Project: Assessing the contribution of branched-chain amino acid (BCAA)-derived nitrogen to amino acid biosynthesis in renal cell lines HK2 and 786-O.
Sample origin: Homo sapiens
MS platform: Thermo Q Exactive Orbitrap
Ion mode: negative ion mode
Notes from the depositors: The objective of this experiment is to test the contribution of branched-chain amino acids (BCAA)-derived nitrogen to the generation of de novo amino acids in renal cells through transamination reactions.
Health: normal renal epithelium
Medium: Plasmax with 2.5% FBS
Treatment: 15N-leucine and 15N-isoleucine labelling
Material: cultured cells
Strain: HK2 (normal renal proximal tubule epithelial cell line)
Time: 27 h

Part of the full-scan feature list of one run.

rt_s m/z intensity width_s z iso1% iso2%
435 170.101 5.5e4 9 - - -
436 391.025 5.8e5 5 - - -
436 188.092 5.8e5 10 1 9 -
436 193.013 4.2e5 6 - - -
436 234.921 2.4e5 14 - - -
436 469.001 2.3e5 6 1 41 -
436 414.875 2.1e5 6 1 27 -
436 114.030 2.1e5 7 - - -
436 130.050 2.0e5 43 - - -
436 371.946 1.8e5 13 - - -
436 238.024 1.7e5 14 - - -
436 292.891 1.6e5 9 - - -
436 139.984 1.3e5 8 - - -
436 390.028 1.3e5 5 - - -
436 129.019 1.2e5 25 - - -
436 369.949 1.2e5 11 - - -
436 393.155 1.1e5 9 - - -
436 377.147 1.1e5 4 - - -
436 442.866 1.1e5 7 - - -
436 205.074 1.0e5 5 - - -
436 138.875 9.2e4 4 - - -
436 177.033 9.1e4 10 - - -
436 240.022 8.2e4 7 - - -
436 97.004 8.2e4 7 - - -
436 162.842 7.6e4 13 - - -
436 181.028 7.1e4 6 - - -
436 360.010 6.6e4 6 - - -
436 431.902 6.3e4 10 - - -
436 545.821 6.0e4 9 - - -
436 239.128 6.0e4 18 - - -
436 259.129 5.8e4 8 - - -
436 487.863 5.4e4 13 - - -
436 328.755 5.4e4 10 - - -
436 290.009 5.3e4 6 - - -
438 112.017 8.3e5 9 1 6 -
438 87.045 8.3e5 9 - - -
438 364.888 8.1e5 9 1 22 46
438 212.928 5.7e5 10 - - -
438 233.923 4.2e5 10 - - -
438 290.905 2.7e5 11 - - -
438 361.006 2.6e5 9 - - -
438 346.878 1.7e5 28 - - -
438 195.010 1.1e5 7 - - -
438 429.905 1.1e5 10 - - -
438 256.058 1.0e5 19 - - -
438 160.841 8.6e4 18 - - -
438 345.009 7.8e4 9 - - -
438 146.045 7.0e4 19 - - -
438 226.108 7.0e4 13 - - -
438 155.946 6.8e4 9 - - -
438 164.839 6.7e4 6 - - -
438 75.008 6.5e4 57 - - -
439 130.957 8.1e5 5 - - -
439 162.040 7.9e5 9 1 6 -
439 243.061 5.0e5 13 1 13 -
439 103.999 4.9e5 10 - - -
439 101.024 4.7e5 13 - - -
439 244.058 1.2e5 10 - - -
439 417.178 1.0e5 14 - - -
439 132.030 8.5e4 11 - - -
439 210.920 8.4e4 8 - - -
439 191.019 7.5e4 14 - - -
439 427.907 5.7e4 11 - - -
440 268.900 6.1e5 19 - - -
440 273.100 5.8e5 10 1 15 44
440 132.954 4.0e5 6 - - -
440 98.024 2.5e5 153 - - -
440 129.055 2.4e5 45 - - -
440 132.900 1.7e5 16 - - -
440 242.103 1.3e5 11 - - -
440 161.045 1.1e5 14 - - -
440 256.235 1.1e5 99 - - -
440 157.050 8.2e4 24 - - -
440 244.118 8.0e4 14 - - -
440 219.185 7.4e4 11 - - -
440 212.882 7.1e4 6 - - -
440 247.039 6.9e4 13 - - -
440 76.959 5.6e4 15 - - -
441 222.097 5.9e5 18 1 11 -
441 329.152 2.8e5 13 1 18 42
441 82.954 2.7e5 10 - - -
441 270.898 2.6e5 20 - - -
441 269.900 1.0e5 20 - - -
441 112.040 1.0e5 240 - - -
441 215.092 9.3e4 10 - - -
441 117.055 8.9e4 239 - - -
441 189.076 7.8e4 14 - - -
441 163.024 7.4e4 14 - - -
441 162.838 6.8e4 29 - - -
441 108.937 6.6e4 11 - - -
441 131.084 6.2e4 24 - - -
441 115.053 5.9e4 9 - - -
441 215.009 5.6e4 4 - - -
441 261.054 5.5e4 10 - - -
443 328.168 1.3e5 13 - - -
443 262.144 1.1e5 14 - - -
443 174.839 1.0e5 10 - - -
443 160.097 8.3e4 10 - - -
443 84.951 7.8e4 14 - - -
443 155.071 7.4e4 10 - - -
